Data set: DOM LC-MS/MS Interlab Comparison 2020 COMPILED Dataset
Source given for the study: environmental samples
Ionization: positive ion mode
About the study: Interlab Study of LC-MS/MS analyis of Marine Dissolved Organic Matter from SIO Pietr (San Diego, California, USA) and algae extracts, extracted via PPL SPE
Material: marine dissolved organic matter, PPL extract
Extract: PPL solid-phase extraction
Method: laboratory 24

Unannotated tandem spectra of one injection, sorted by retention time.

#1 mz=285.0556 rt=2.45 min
71.9486 | 4
79.0936 | 5
80.9479 | 47
90.9767 | 25
92.1257 | 5
149.0183 | 6
165.0011 | 6
190.9884 | 5
216.9233 | 9
217.0685 | 100
219.0625 | 5
219.0727 | 9
239.0497 | 25
252.1093 | 7
268.9786 | 16
270.1207 | 8

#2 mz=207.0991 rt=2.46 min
80.9479 | 100
82.9450 | 3
84.9598 | 5
87.0441 | 3
90.9767 | 14
120.0656 | 4
135.0503 | 3
145.0347 | 7
145.0494 | 4
163.0453 | 12
189.0246 | 5
189.0434 | 4
189.0612 | 10
189.0972 | 33
189.1640 | 6
193.0918 | 3
207.0990 | 33

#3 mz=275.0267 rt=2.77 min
80.9479 | 100
82.9450 | 6
139.0155 | 14
158.9969 | 5
167.0816 | 11
177.0069 | 10
200.0794 | 22
201.0870 | 6
212.0790 | 6
213.0866 | 6
217.0683 | 23
220.0793 | 8
227.1024 | 13
228.0736 | 8
229.0822 | 16
237.0278 | 5
239.1029 | 7
260.1002 | 64

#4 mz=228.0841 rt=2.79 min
50.9717 | 3
59.9584 | 3
77.9883 | 4
168.1017 | 5
187.0572 | 5
209.9054 | 15
210.0075 | 7
210.0735 | 5
218.2406 | 9
218.2505 | 4
228.0842 | 100

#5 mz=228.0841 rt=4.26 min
57.9906 | 3
66.0427 | 2
150.0917 | 4
168.1015 | 6
209.9061 | 9
210.0743 | 6
228.0844 | 100

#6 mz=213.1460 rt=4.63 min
57.0702 | 4
69.0700 | 9
79.0212 | 6
80.9478 | 5
81.0699 | 4
83.0855 | 7
96.9218 | 7
97.1013 | 6
111.0803 | 4
111.1169 | 5
135.1170 | 5
139.0751 | 4
153.0661 | 4
177.1635 | 5
194.9245 | 7
195.1383 | 10
195.1739 | 4
213.1462 | 100

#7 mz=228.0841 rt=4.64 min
122.0963 | 4
168.1019 | 6
175.2021 | 3
199.2154 | 3
209.9059 | 9
210.0739 | 5
228.0843 | 100

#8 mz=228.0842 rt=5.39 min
168.1021 | 13
209.9055 | 5
210.0736 | 8
210.1119 | 5
228.0842 | 100

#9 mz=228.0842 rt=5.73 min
126.0551 | 3
168.1020 | 4
182.1176 | 3
196.0583 | 6
209.9059 | 4
210.1131 | 5
218.8434 | 7
228.0843 | 100

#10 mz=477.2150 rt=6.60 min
84.0442 | 15
85.0284 | 9
97.0283 | 11
107.0854 | 9
110.0602 | 12
111.0441 | 9
125.0708 | 10
126.0551 | 11
127.0388 | 10
131.0525 | 8
138.0550 | 11
146.0809 | 9
181.0498 | 8
199.0605 | 10
217.0702 | 9
258.0952 | 10
459.2040 | 19
477.2190 | 100

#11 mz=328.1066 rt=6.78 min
70.0653 | 27
84.0444 | 50
85.0285 | 24
98.9843 | 26
111.0440 | 21
120.0809 | 25
136.0757 | 20
144.0658 | 43
166.0864 | 29
217.0559 | 25
264.0862 | 23
264.1224 | 20
292.1177 | 20
310.0913 | 33
310.1270 | 46
310.1474 | 22
310.1648 | 30
328.1029 | 100

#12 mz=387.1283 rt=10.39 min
86.0964 | 68
173.0964 | 50
189.0912 | 49
205.0860 | 48
216.8017 | 61
217.0861 | 61
221.0812 | 50
245.0809 | 59
263.0917 | 52
273.0757 | 48
277.1071 | 77
291.0863 | 62
305.1020 | 81
309.0965 | 58
323.1118 | 85
333.0970 | 66
351.1064 | 95
369.1176 | 100

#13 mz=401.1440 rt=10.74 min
86.0964 | 65
217.0863 | 54
231.1019 | 64
235.0966 | 56
259.0965 | 54
273.1124 | 72
277.1072 | 51
291.0866 | 57
291.1229 | 74
305.0654 | 53
305.1019 | 58
319.1178 | 76
323.1125 | 73
337.0905 | 56
337.1271 | 89
347.1125 | 73
351.1076 | 61
365.1233 | 100

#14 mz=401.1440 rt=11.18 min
201.0912 | 37
203.0701 | 43
231.1019 | 66
235.0965 | 39
245.0808 | 41
259.0965 | 52
263.0912 | 44
273.1121 | 41
277.1068 | 47
287.0916 | 50
291.1227 | 38
305.1020 | 67
319.1161 | 70
323.1129 | 40
337.0914 | 46
337.1262 | 84
347.1128 | 40
365.1221 | 100

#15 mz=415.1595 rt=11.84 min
86.0964 | 57
170.0810 | 100
175.0751 | 59
217.0858 | 57
231.1010 | 58
259.0974 | 74
273.1119 | 67
277.1067 | 65
287.0911 | 63
301.1068 | 76
319.0818 | 69
319.1165 | 79
333.1334 | 89
337.0895 | 74
351.1436 | 70
361.1287 | 63
379.1021 | 58
379.1372 | 86

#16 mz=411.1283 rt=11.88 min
241.1220 | 43
243.1021 | 47
273.1114 | 54
287.0916 | 56
301.1429 | 45
315.1216 | 59
319.1159 | 53
329.1021 | 46
329.1381 | 74
333.0964 | 55
347.1117 | 96
347.1477 | 69
365.1214 | 67
375.1066 | 62
375.1434 | 82
393.1179 | 100
393.1555 | 81
411.1246 | 54

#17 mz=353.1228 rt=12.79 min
215.1068 | 49
229.0861 | 46
229.1225 | 59
243.1020 | 51
247.0966 | 60
261.1119 | 56
271.1331 | 52
275.0908 | 54
275.1274 | 46
289.1067 | 84
289.1435 | 86
293.1012 | 43
307.1172 | 75
307.1530 | 55
317.1379 | 72
335.1125 | 95
335.1477 | 100
353.1196 | 72

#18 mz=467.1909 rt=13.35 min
81.0336 | 66
141.0546 | 100
218.9574 | 82
269.1162 | 45
297.1119 | 47
329.1377 | 47
343.1168 | 44
357.1334 | 46
385.1638 | 57
389.1224 | 45
389.1599 | 51
403.1386 | 57
403.1708 | 48
417.1181 | 45
431.1336 | 49
431.1692 | 65
449.1440 | 90
449.1819 | 69

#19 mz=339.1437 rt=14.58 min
173.0962 | 51
187.1119 | 47
201.0910 | 57
215.1069 | 66
219.1019 | 64
233.1173 | 70
247.0965 | 56
247.1332 | 46
261.1122 | 94
275.1279 | 55
279.1229 | 73
289.1067 | 59
293.1378 | 75
303.1588 | 48
307.1168 | 68
321.1328 | 100
321.1684 | 82
339.1415 | 84

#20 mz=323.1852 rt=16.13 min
189.0913 | 37
203.1067 | 62
217.1224 | 62
227.1068 | 38
231.1017 | 53
231.1379 | 39
245.1173 | 87
245.1540 | 44
259.1333 | 40
263.1282 | 79
273.1122 | 40
273.1490 | 46
277.1437 | 52
291.1226 | 67
291.1590 | 54
305.1385 | 75
305.1750 | 70
323.1826 | 100

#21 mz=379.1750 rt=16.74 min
217.1224 | 42
241.1225 | 43
259.1329 | 35
269.1173 | 33
273.1124 | 33
273.1489 | 42
283.1330 | 39
287.1267 | 43
301.1436 | 73
301.1797 | 34
319.1539 | 50
329.1391 | 46
329.1741 | 43
333.1689 | 50
347.1478 | 63
361.1641 | 71
361.2009 | 60
379.1730 | 100

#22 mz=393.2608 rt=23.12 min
59.9821 | 5
158.9146 | 6
190.7700 | 6
197.1067 | 6
393.2605 | 100

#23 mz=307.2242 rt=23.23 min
54.9989 | 3
57.0702 | 4
109.1014 | 6
136.1042 | 4
151.1478 | 9
165.9588 | 4
209.0567 | 4
247.2058 | 4
263.9867 | 4
275.2005 | 13
277.8659 | 4
283.7601 | 4
287.9469 | 4
289.2149 | 5
307.2245 | 100

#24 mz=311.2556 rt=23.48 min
53.9235 | 5
83.1166 | 6
95.0855 | 6
109.1012 | 6
122.9826 | 6
163.0984 | 5
168.0539 | 5
268.2089 | 6
288.0241 | 6
306.9284 | 6
311.2556 | 100

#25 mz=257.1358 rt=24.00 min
54.9328 | 4
56.9818 | 4
81.0698 | 5
133.1010 | 6
171.1311 | 5
205.1452 | 5
257.1363 | 100

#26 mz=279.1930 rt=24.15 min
76.0274 | 5
149.0234 | 100
170.0129 | 5
275.2856 | 4
279.1934 | 28

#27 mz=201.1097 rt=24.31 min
52.9790 | 3
71.9621 | 4
72.0066 | 3
81.0698 | 6
96.0073 | 3
119.0854 | 4
123.1168 | 9
128.1374 | 4
145.1014 | 4
201.1099 | 100

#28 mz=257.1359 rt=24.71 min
90.9596 | 6
257.1363 | 100

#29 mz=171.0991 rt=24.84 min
50.9260 | 5
51.9129 | 6
65.9241 | 5
72.0445 | 7
89.0710 | 10
111.0806 | 8
153.0912 | 9
154.0861 | 10
171.0992 | 100

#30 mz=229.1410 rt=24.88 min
81.0698 | 4
133.1006 | 5
135.1699 | 4
151.1482 | 4
160.1006 | 5
206.0010 | 4
215.1639 | 6
217.7812 | 13
217.7935 | 7
229.1414 | 100

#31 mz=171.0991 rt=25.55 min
55.9305 | 3
69.0699 | 4
83.0857 | 7
89.0710 | 6
93.0700 | 8
107.0998 | 4
111.0440 | 5
125.0964 | 6
153.0911 | 11
154.0863 | 7
168.1996 | 4
171.0993 | 100

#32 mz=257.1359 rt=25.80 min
121.0313 | 5
216.1391 | 9
216.1512 | 10
220.8209 | 5
257.1361 | 100

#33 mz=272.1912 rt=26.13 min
110.1272 | 6
130.1623 | 6
146.0748 | 7
272.1912 | 100

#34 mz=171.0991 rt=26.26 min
69.0699 | 9
83.0855 | 9
89.0711 | 5
91.0252 | 5
93.0701 | 11
135.1168 | 6
153.0908 | 10
160.0985 | 5
171.0993 | 100

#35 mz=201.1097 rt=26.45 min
81.0700 | 12
123.1169 | 16
166.8420 | 5
191.9982 | 4
201.1103 | 100

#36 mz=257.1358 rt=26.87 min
126.8265 | 7
257.1361 | 100

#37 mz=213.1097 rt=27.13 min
59.4289 | 5
70.1577 | 6
71.8240 | 6
78.3337 | 7
93.8399 | 8
135.3752 | 7
143.2138 | 6
173.2339 | 7
189.4327 | 7
210.3641 | 6
213.1099 | 100

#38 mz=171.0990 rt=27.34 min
69.0700 | 6
69.0880 | 5
69.9705 | 4
72.0447 | 5
83.0856 | 7
87.0494 | 5
97.0649 | 6
108.0853 | 5
111.0443 | 8
111.0804 | 8
112.8587 | 5
125.1326 | 6
153.0911 | 7
171.0993 | 100

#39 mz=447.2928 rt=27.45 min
57.9697 | 5
66.9299 | 5
149.0231 | 6
154.1896 | 6
166.0726 | 6
185.1847 | 6
233.7332 | 6
354.9717 | 7
434.1951 | 7
447.2924 | 100

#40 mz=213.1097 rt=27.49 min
56.1895 | 5
66.6664 | 7
71.7911 | 6
87.2377 | 7
93.7721 | 6
99.4184 | 7
130.5771 | 6
145.4436 | 6
156.0565 | 7
209.5036 | 6
213.1099 | 100

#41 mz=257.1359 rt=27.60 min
200.8853 | 5
212.0303 | 5
249.2673 | 5
257.1363 | 100

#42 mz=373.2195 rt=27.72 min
71.9341 | 4
152.9466 | 5
184.0238 | 5
313.2001 | 4
373.2191 | 100

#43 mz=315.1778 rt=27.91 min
73.8814 | 3
195.0639 | 3
262.7699 | 4
292.0911 | 3
315.1780 | 100

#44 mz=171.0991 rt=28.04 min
69.0701 | 6
72.0445 | 4
83.0855 | 5
85.0865 | 4
89.0710 | 8
95.9958 | 4
107.0853 | 5
125.0961 | 5
153.0910 | 9
154.0867 | 4
171.0993 | 100

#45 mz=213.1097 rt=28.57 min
92.0499 | 8
94.9333 | 7
116.8657 | 8
131.8680 | 8
213.1100 | 100

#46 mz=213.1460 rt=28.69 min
196.2382 | 3
213.1462 | 100

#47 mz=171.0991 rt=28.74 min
55.0546 | 6
69.0700 | 7
83.0856 | 11
89.0710 | 6
107.0857 | 7
125.0962 | 10
149.8668 | 6
153.0909 | 8
171.0991 | 100

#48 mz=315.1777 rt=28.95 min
51.0395 | 4
62.0033 | 3
99.0700 | 4
315.1779 | 100

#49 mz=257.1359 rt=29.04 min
154.9762 | 6
189.8526 | 6
193.8279 | 6
257.1362 | 100

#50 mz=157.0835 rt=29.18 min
69.0701 | 11
90.9393 | 6
93.0701 | 9
97.0650 | 11
111.0804 | 9
117.9065 | 6
157.0837 | 100

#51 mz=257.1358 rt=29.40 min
50.0714 | 4
60.0830 | 4
112.0969 | 4
215.2629 | 5
257.1362 | 100

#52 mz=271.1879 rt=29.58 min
90.9081 | 1
271.1880 | 100

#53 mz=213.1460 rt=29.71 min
58.9425 | 3
64.9405 | 3
213.1461 | 100

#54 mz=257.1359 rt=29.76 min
210.2694 | 6
246.0792 | 8
257.1362 | 100

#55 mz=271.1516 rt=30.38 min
56.9380 | 5
82.9857 | 5
89.9008 | 5
103.0756 | 6
116.0709 | 6
119.0184 | 5
155.9674 | 6
174.8567 | 6
183.0567 | 6
190.0751 | 6
271.1523 | 100

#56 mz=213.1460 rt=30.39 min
65.0359 | 2
85.0647 | 2
163.9956 | 2
213.1462 | 100

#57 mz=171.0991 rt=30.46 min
53.9144 | 4
69.0700 | 6
107.0857 | 5
135.1181 | 5
153.0911 | 10
154.0866 | 9
171.0992 | 100

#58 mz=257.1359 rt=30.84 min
143.0905 | 5
170.2209 | 5
257.1361 | 100

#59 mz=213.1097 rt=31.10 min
64.9647 | 6
103.1041 | 6
173.0907 | 7
213.1097 | 100

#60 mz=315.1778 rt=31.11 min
82.1131 | 3
174.0928 | 3
180.9293 | 3
315.1779 | 100

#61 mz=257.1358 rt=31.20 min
166.1068 | 5
203.1950 | 5
210.2384 | 5
257.1362 | 100

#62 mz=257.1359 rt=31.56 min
118.8352 | 4
217.1507 | 4
257.1360 | 100

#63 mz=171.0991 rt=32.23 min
52.9951 | 3
69.0700 | 4
72.0575 | 3
72.8830 | 3
74.8769 | 3
83.0855 | 5
89.0710 | 4
107.0856 | 5
111.0801 | 3
116.1462 | 3
153.0910 | 6
154.0861 | 4
171.0992 | 100

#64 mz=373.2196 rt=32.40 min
65.9644 | 3
91.1011 | 3
103.0350 | 3
373.2201 | 100

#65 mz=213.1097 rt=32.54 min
79.0057 | 6
198.1471 | 7
207.7554 | 6
213.1099 | 100

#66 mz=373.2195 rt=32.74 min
59.0549 | 3
173.1617 | 4
216.7900 | 16
373.2194 | 100

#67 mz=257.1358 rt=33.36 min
66.9646 | 4
113.9805 | 4
213.1166 | 5
257.1363 | 100

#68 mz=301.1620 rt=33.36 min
54.0695 | 6
85.9946 | 6
117.9915 | 6
124.9001 | 7
301.1619 | 100

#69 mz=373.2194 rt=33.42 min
211.0672 | 4
218.7463 | 11
373.2194 | 100

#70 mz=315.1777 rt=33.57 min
149.8316 | 3
215.7778 | 18
315.1779 | 100

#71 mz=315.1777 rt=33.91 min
86.9131 | 3
145.0235 | 3
218.0775 | 10
233.2254 | 3
315.1780 | 100

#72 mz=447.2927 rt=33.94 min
149.0237 | 11
219.1262 | 12
226.2065 | 5
447.2927 | 100

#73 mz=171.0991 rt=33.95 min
53.8997 | 4
55.8903 | 4
69.0702 | 7
89.0712 | 5
93.0701 | 5
95.0857 | 5
125.0961 | 9
171.0993 | 100

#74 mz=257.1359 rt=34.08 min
97.9761 | 6
207.1265 | 6
257.1362 | 100

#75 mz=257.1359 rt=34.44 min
60.0906 | 2
127.9456 | 2
147.8384 | 3
196.1103 | 2
257.1361 | 100

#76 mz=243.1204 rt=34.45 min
78.9384 | 4
110.9658 | 3
118.1460 | 4
120.8714 | 4
243.1207 | 100

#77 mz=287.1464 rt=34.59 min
69.0700 | 9
71.9712 | 5
93.0121 | 5
111.1168 | 16
178.0384 | 5
208.8709 | 6
222.2088 | 10
222.2214 | 6
229.1042 | 6
232.0164 | 6
287.1467 | 100
